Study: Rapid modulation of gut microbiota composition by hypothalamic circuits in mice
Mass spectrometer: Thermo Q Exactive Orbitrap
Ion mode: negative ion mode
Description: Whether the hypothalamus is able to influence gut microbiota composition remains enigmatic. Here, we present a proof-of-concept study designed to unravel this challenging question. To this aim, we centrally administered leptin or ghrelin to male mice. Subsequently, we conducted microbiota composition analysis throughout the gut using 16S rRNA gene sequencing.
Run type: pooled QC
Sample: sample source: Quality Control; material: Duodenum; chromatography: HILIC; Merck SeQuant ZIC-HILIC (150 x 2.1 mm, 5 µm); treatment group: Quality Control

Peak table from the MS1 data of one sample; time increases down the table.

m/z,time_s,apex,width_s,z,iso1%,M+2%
164.8371,862,1.3e5,54,-,-,-
216.8774,862,8.6e4,26,-,-,-
91.9909,862,5.3e4,51,-,-,-
265.9503,862,4.9e4,54,-,-,-
118.0061,862,3.6e4,129,-,-,-
210.9697,862,2.5e4,26,-,-,-
182.9975,865,1.2e5,58,-,-,-
241.8991,865,6.4e4,38,-,-,-
161.8769,865,4.5e4,29,-,-,-
172.9424,865,4.0e4,54,-,-,-
116.9084,865,3.9e4,112,-,-,-
170.8718,865,3.3e4,45,-,-,-
183.0558,865,2.3e4,16,-,-,-
189.8588,868,4.3e5,45,-,-,-
162.8402,868,3.4e5,51,-,-,-
102.9577,868,1.7e5,64,-,-,-
158.9921,868,3.9e4,45,-,-,-
219.9635,868,3.8e4,13,-,-,-
197.8905,868,3.4e4,32,-,-,-
119.9482,871,2.8e5,58,-,-,-
214.8805,871,2.6e5,48,-,-,-
197.9637,871,1.5e5,61,-,-,-
258.9155,871,1.5e5,61,-,-,-
121.9453,871,9.7e4,51,-,-,-
211.9142,871,6.4e4,16,-,-,-
191.8560,871,5.8e4,26,-,-,-
159.8797,871,5.7e4,54,-,-,-
185.8665,871,5.0e4,32,-,-,-
181.9385,871,4.8e4,38,-,-,-
155.8753,871,4.1e4,29,-,-,-
208.9740,871,4.1e4,61,-,-,-
138.0321,871,3.8e4,64,-,-,-
229.0058,878,7.9e4,32,-,-,-
191.0204,878,4.9e4,48,-,-,-
140.0132,878,4.7e4,90,-,-,-
312.9288,878,4.6e4,29,-,-,-
220.0328,881,5.4e4,29,-,-,-
306.0414,881,5.2e4,22,-,-,-
177.0412,881,4.9e4,48,-,-,-
507.1177,881,3.9e4,16,-,-,-
84.9437,881,3.6e4,32,-,-,-
226.0654,881,3.5e4,22,-,-,-
411.1305,884,3.3e5,13,-,-,-
245.0543,884,3.2e5,26,-,-,-
296.0515,884,3.1e5,26,-,-,-
317.0103,884,1.5e5,13,-,-,-
218.0360,884,1.4e5,29,-,-,-
479.1170,884,1.1e5,16,-,-,-
158.0582,884,1.0e5,207,-,-,-
122.9865,884,1.0e5,13,-,-,-
428.1208,884,6.6e4,16,-,-,-
82.9466,884,5.7e4,74,-,-,-
146.0293,884,3.4e4,22,-,-,-
201.1251,884,2.9e4,19,-,-,-
280.0354,887,7.1e4,29,-,-,-
196.0550,887,5.6e4,26,-,-,-
286.0228,887,5.5e4,19,-,-,-
312.0256,887,4.4e4,16,-,-,-
244.9855,887,2.9e4,29,-,-,-
185.0131,887,2.4e4,32,-,-,-
364.0388,890,1.0e5,29,-,-,-
138.8613,890,3.9e4,132,-,-,-
182.9973,894,1.2e5,84,-,-,-
313.0418,894,6.1e4,45,-,-,-
155.0473,894,5.6e4,74,-,-,-
82.9466,894,4.6e4,19,-,-,-
373.9948,894,4.5e4,19,-,-,-
158.9921,894,3.3e4,71,-,-,-
229.0054,897,7.0e4,22,-,-,-
125.0005,897,3.0e4,32,-,-,-
90.9812,900,3.9e5,42,-,-,-
130.9585,900,1.3e5,71,-,-,-
139.0048,900,3.5e4,45,-,-,-
186.9343,900,3.0e4,39,-,-,-
187.9425,903,1.3e5,23,-,-,-
98.9569,903,9.7e4,13,-,-,-
348.0135,903,5.7e4,32,-,-,-
118.9053,903,3.6e4,23,-,-,-
233.9360,903,3.6e4,13,-,-,-
164.9485,907,3.6e5,29,-,-,-
194.9282,907,3.5e5,13,-,-,-
181.9386,907,2.8e5,26,-,-,-
216.9099,907,2.7e5,13,-,-,-
248.9219,907,2.0e5,32,-,-,-
280.0260,907,1.8e5,19,-,-,-
124.9852,907,1.3e5,26,-,-,-
186.9303,907,1.1e5,26,-,-,-
159.9662,907,9.7e4,26,-,-,-
88.9886,907,8.5e4,39,-,-,-
174.9383,907,8.5e4,13,-,-,-
154.9198,907,6.4e4,23,-,-,-
196.8856,907,5.8e4,36,-,-,-
194.9377,907,5.4e4,16,-,-,-
233.9303,907,4.5e4,32,-,-,-
188.9826,907,3.8e4,20,-,-,-
224.0413,907,3.4e4,16,-,-,-
264.8722,907,3.2e4,26,-,-,-
232.9361,910,8.1e4,16,-,-,-
254.9166,910,4.2e4,65,-,-,-
247.0306,913,4.3e5,19,-,-,-
